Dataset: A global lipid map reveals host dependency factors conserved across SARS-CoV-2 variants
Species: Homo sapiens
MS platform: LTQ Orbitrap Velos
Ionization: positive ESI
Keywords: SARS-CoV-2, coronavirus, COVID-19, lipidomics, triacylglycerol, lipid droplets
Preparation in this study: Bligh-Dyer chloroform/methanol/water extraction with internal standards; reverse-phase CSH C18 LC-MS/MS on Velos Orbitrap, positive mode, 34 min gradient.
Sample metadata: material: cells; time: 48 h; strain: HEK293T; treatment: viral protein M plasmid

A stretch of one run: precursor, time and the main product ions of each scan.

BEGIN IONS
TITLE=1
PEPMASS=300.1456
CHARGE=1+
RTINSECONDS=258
108.1316 9
117.9317 9
120.9767 8
149.0089 10
228.2096 8
238.2171 32
239.2209 36
248.1099 9
268.2638 17
300.1457 999
END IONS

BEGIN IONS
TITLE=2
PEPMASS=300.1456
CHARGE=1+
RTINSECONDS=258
128.0501 48
185.1906 56
188.1007 25
216.9808 59
218.1144 22
238.2281 999
242.1200 26
251.2688 28
254.2029 62
264.2726 71
281.1732 72
283.3170 117
END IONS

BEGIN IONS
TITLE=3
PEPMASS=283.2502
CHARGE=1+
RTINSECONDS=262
59.0788 48
89.0897 109
111.0975 69
121.0617 33
128.1491 33
133.1219 153
135.1544 37
136.1541 24
153.0744 29
168.2037 29
177.1287 184
192.1069 78
195.2041 125
207.0323 21
210.2039 999
211.1561 44
213.0644 31
236.9044 112
239.2249 95
247.2169 182
254.2985 55
266.3258 218
END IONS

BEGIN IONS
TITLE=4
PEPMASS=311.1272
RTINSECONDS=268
142.9390 225
149.0378 20
149.0602 999
311.1271 405
END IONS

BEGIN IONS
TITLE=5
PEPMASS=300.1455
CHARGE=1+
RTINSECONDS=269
117.0222 26
127.9080 44
199.0812 33
212.1988 23
218.0532 27
238.2312 996
239.2248 999
240.7838 37
254.2491 123
264.2639 35
266.2983 31
268.2820 86
281.2684 46
283.3183 139
END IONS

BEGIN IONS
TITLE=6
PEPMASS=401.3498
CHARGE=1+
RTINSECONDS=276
133.1181 94
158.9795 33
219.0788 293
266.9809 35
273.0714 27
296.1108 40
300.2689 21
313.2386 61
314.3108 44
319.0220 63
327.2539 37
341.3477 29
343.3224 999
356.3921 56
369.2419 65
383.2733 228
384.2759 139
392.7724 181
END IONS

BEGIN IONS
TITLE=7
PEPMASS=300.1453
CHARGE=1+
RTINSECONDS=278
114.9960 7
128.8452 6
133.0658 6
161.9971 6
188.9799 8
224.9942 6
238.2180 17
239.2221 35
239.2485 61
268.2644 16
300.1454 999
END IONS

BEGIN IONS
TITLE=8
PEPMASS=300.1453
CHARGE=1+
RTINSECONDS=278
90.0504 56
99.0062 31
123.1252 39
195.1584 22
198.0815 37
238.2214 965
239.2162 999
244.2617 48
254.2811 59
262.1816 54
265.2086 21
268.3137 131
271.2183 80
282.2967 145
283.2318 225
283.9297 33
END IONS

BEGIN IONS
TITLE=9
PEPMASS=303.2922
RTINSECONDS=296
220.9718 29
240.2330 152
241.2365 258
242.2395 999
303.2911 406
END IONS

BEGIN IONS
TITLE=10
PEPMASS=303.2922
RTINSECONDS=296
240.2619 154
241.2492 999
242.2548 281
END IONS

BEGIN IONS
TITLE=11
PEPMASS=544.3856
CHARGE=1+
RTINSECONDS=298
175.0877 97
234.1731 143
265.2350 94
288.8854 50
302.9550 76
306.3542 71
315.3422 58
326.0789 83
340.3246 39
345.0840 76
371.0592 55
379.3040 83
383.3559 115
392.8341 98
415.4141 64
432.1692 107
441.5145 88
443.4888 108
445.5031 92
456.3625 44
457.1345 124
459.1288 97
460.4813 55
467.4193 72
481.2480 80
484.2255 66
486.1974 123
498.4071 89
500.3488 66
501.0636 173
503.4499 60
504.2302 42
508.5851 40
521.5283 104
526.4089 95
527.4141 999
END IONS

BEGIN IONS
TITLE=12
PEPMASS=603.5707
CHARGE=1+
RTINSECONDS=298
133.1020 60
134.9131 85
139.1443 47
177.1444 57
205.2024 55
221.0848 77
237.0566 59
239.2409 58
241.0720 115
242.2494 109
247.1739 110
269.1885 60
301.2895 610
302.3015 999
303.2560 616
319.3524 54
339.1422 66
355.3020 50
366.0018 117
371.1696 85
420.8503 147
425.2213 63
427.9121 61
492.3387 145
510.4516 50
516.3564 133
518.1190 76
519.1238 68
520.8768 242
522.7505 127
524.8806 419
525.6409 76
544.5157 86
546.2598 67
585.4024 163
591.9698 221
END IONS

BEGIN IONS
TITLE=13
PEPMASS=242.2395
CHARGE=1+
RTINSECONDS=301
81.9885 66
84.1091 161
95.0976 97
109.1145 154
124.0708 113
169.2208 71
183.1969 597
184.2374 999
207.2657 222
224.2591 55
END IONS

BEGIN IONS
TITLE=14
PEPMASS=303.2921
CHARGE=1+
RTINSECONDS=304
240.2723 192
241.2744 999
242.2616 387
END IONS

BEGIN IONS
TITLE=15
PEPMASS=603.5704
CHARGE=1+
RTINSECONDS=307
131.0522 51
149.1340 55
241.1919 79
265.2222 320
285.3566 76
299.6756 105
301.2823 999
302.2671 816
303.2632 616
305.8712 109
320.0470 46
323.3809 146
337.4048 53
339.9371 203
361.2803 72
365.7926 52
371.2003 75
413.1764 51
457.2610 69
465.4207 52
473.2391 54
474.4763 82
492.2499 108
494.0850 47
521.1657 137
525.0192 90
534.2189 66
543.3591 55
562.0345 61
564.4399 55
567.5408 103
572.5566 82
585.4407 135
586.4490 392
588.4369 85
594.9758 195
END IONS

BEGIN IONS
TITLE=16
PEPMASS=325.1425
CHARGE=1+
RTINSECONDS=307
135.1020 41
142.9162 508
221.0991 26
262.2946 320
263.2174 999
264.1934 247
265.2943 22
279.3062 38
289.2488 24
306.7754 56
END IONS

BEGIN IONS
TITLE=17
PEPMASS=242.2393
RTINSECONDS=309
86.1156 63
99.1070 110
124.1483 303
201.2434 201
207.1510 472
210.2161 176
223.9952 999
225.0847 537
END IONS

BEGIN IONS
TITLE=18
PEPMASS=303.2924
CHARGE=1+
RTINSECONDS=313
240.2364 204
241.2708 665
242.2565 999
END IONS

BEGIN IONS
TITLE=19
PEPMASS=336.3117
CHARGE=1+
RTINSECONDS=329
120.9838 58
124.0574 54
124.9875 58
140.9163 47
164.1071 57
166.0983 51
176.8318 51
196.2173 62
197.8691 54
236.9832 59
251.7312 62
274.1933 129
275.1973 999
275.7054 60
275.9084 56
324.0443 86
END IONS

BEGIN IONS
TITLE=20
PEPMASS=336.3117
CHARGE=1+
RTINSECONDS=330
109.0872 25
133.0431 24
168.0493 56
183.0627 31
192.1863 27
222.1408 25
233.9718 31
238.7634 81
258.2628 29
272.2235 83
274.2663 128
275.2097 999
276.2897 101
280.2739 20
282.8475 46
291.8898 35
294.3685 25
300.3296 99
318.3390 125
319.3325 809
END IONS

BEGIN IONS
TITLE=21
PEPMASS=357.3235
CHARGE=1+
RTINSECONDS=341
113.0414 46
133.0023 21
181.0793 46
199.0087 34
214.1786 33
225.1920 48
240.2697 999
245.2787 53
247.3126 189
254.0950 75
297.2231 40
301.3628 34
311.1661 43
315.3536 133
321.2837 25
326.3782 31
339.4048 602
340.3034 48
348.8661 34
END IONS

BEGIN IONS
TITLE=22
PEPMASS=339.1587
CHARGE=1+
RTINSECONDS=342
125.1077 27
142.9389 914
207.1867 30
339.1584 999
END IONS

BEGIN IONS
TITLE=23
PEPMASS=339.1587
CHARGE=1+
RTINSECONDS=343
95.1178 39
98.1323 45
114.0696 45
125.1387 108
134.1417 49
135.1445 77
142.8752 999
149.1519 39
157.0480 25
173.1182 28
181.1918 28
197.0831 34
207.2373 352
209.1669 39
227.1468 37
229.1864 33
238.2958 78
239.1537 35
240.2753 105
241.1888 24
254.2455 56
256.9984 25
275.2575 37
279.3107 30
280.9485 37
287.7705 97
296.1949 47
297.2902 33
302.3559 88
303.3396 264
311.2151 76
320.2233 69
321.2478 842
322.2847 187
END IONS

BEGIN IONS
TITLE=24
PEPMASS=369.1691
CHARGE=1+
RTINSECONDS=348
83.1143 68
88.0814 49
111.0834 88
135.1199 109
138.9831 46
142.9638 126
153.1017 65
175.1880 51
181.0654 71
191.1875 36
195.1659 101
223.1697 92
240.2505 999
240.8608 111
242.9194 82
262.2463 49
266.2637 121
271.1854 148
281.2003 75
287.1976 210
289.2709 196
294.3005 41
296.3342 116
297.3104 87
299.3710 35
310.3565 186
311.2638 153
323.2702 97
326.2874 27
327.1585 169
327.9029 122
330.3872 30
337.3121 126
349.3365 97
351.3649 384
352.3967 71
END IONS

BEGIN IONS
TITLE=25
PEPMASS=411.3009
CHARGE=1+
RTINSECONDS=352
117.0819 999
335.3713 23
392.3918 123
393.4163 212
END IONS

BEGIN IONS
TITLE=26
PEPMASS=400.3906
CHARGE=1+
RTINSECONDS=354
97.9263 50
100.0190 46
102.1278 266
138.9103 50
148.9261 61
226.0720 48
232.1704 509
233.1738 999
303.0266 52
322.3599 49
340.1594 78
369.1704 56
END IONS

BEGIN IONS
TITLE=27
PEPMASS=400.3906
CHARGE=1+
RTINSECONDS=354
102.1087 999
199.1942 25
200.1404 21
232.2011 372
233.2107 620
299.3606 161
300.2451 95
340.3035 22
382.3617 56
END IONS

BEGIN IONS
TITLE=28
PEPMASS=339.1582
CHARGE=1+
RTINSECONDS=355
88.0247 26
93.0285 32
109.1127 26
125.1299 23
129.0216 48
142.9683 999
149.1490 20
163.0195 116
179.1677 28
185.1191 23
210.2406 25
212.2266 24
220.2293 35
224.2671 31
247.3006 103
265.2677 239
277.3311 61
278.1320 32
281.3415 158
285.3501 48
293.3401 80
296.3424 25
302.2254 32
304.3199 93
309.3330 49
END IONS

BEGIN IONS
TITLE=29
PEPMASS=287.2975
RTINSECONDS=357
177.0678 8
240.2334 22
241.2364 191
242.2393 218
287.2971 999
END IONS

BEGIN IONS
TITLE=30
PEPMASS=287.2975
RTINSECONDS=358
240.2497 164
241.2502 999
242.2268 281
END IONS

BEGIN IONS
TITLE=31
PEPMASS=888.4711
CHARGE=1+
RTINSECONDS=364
209.1553 109
308.3555 51
419.2055 83
457.4373 36
493.2845 999
499.2676 63
517.4482 39
527.2652 46
549.4582 52
559.1912 47
569.4178 152
580.2847 45
615.3087 40
645.7897 56
651.9474 48
701.4440 41
703.3253 677
730.8608 87
736.7808 220
737.3906 43
738.5642 83
744.2092 74
760.6167 47
768.5386 39
777.3846 815
788.5845 55
794.6689 59
801.7643 202
803.1996 205
807.6176 39
828.4689 80
830.8609 80
844.8205 73
850.8763 68
852.4561 87
869.8665 55
END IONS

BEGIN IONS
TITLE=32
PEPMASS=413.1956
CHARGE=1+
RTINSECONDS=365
98.0900 29
116.0984 51
129.0723 92
133.0736 65
167.1345 181
171.1493 21
201.1668 115
202.9751 77
207.2583 34
253.9451 20
266.8675 42
280.3487 69
281.2643 78
288.2748 26
301.2586 138
310.2951 155
312.1968 30
313.2986 51
314.1807 172
325.3840 122
327.3340 25
331.1720 50
337.1283 91
345.1283 51
351.3305 55
352.3882 61
353.3179 627
354.7601 46
355.3771 551
360.3192 40
394.4857 94
395.4293 999
396.3518 171
END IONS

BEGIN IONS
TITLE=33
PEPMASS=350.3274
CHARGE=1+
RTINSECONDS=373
114.9703 24
125.1108 27
143.1812 34
144.1697 31
148.0293 22
162.1631 25
171.1238 999
184.1072 42
206.0569 30
218.2291 585
234.1174 44
280.3044 21
314.3770 23
331.3353 24
333.3951 815
END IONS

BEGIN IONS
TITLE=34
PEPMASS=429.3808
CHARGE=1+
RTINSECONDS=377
218.9695 255
316.2852 35
317.2711 84
341.1510 140
342.3797 43
359.1554 26
371.3069 999
372.2207 21
411.1028 51
412.2688 34
END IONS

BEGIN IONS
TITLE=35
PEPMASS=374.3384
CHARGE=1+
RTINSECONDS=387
106.0911 31
107.1031 37
132.8595 31
135.0396 62
155.1233 169
168.1327 20
185.0742 84
239.1754 41
241.2390 461
244.1012 51
255.0518 31
275.1715 51
292.1113 28
303.3028 54
316.3286 999
318.3559 63
323.2223 28
326.2998 47
333.3703 40
338.2438 138
356.3584 347
357.2969 528
END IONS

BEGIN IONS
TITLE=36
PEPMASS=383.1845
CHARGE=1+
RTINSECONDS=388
121.0658 7
142.9390 205
165.0914 5
209.1185 5
303.2284 8
383.1850 999
END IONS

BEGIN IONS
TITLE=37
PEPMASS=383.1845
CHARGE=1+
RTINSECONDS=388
107.1290 22
142.9504 41
187.0540 46
216.1597 34
271.1941 999
289.2737 20
294.1901 39
303.3274 166
308.3819 23
321.2915 40
323.3049 56
338.3749 54
365.3938 257
366.2912 46
END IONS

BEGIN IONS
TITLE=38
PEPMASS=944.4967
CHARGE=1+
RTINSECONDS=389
209.2325 33
325.3206 33
499.5237 41
501.3099 32
504.1636 21
569.4101 50
613.2903 23
623.4457 66
645.3793 24
665.4200 39
689.4232 27
766.4764 38
778.5363 29
793.5039 61
803.5277 25
830.7709 67
861.3331 45
862.5317 22
909.5168 121
910.7697 52
914.3373 66
924.7766 20
925.7805 60
926.7700 197
927.5101 999
928.3766 89
END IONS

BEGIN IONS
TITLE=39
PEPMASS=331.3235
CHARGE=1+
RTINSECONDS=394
268.2643 141
269.2680 350
270.2710 999
END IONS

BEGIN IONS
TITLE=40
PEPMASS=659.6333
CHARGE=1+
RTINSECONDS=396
243.1556 192
248.2391 58
285.2496 52
286.7152 47
329.4046 999
330.3134 722
331.2964 171
351.2207 76
367.9436 52
396.1592 117
401.2677 47
404.1295 50
414.9678 59
415.8958 55
432.0932 68
438.4402 87
460.1991 197
495.3897 134
516.3982 88
525.3779 67
531.5812 130
533.3502 96
540.4385 42
541.2425 44
575.4549 136
577.1212 301
585.9258 309
598.4769 117
599.1946 247
600.9630 139
620.3480 276
624.2137 57
627.4881 128
633.5543 42
641.4355 236
642.4372 791
END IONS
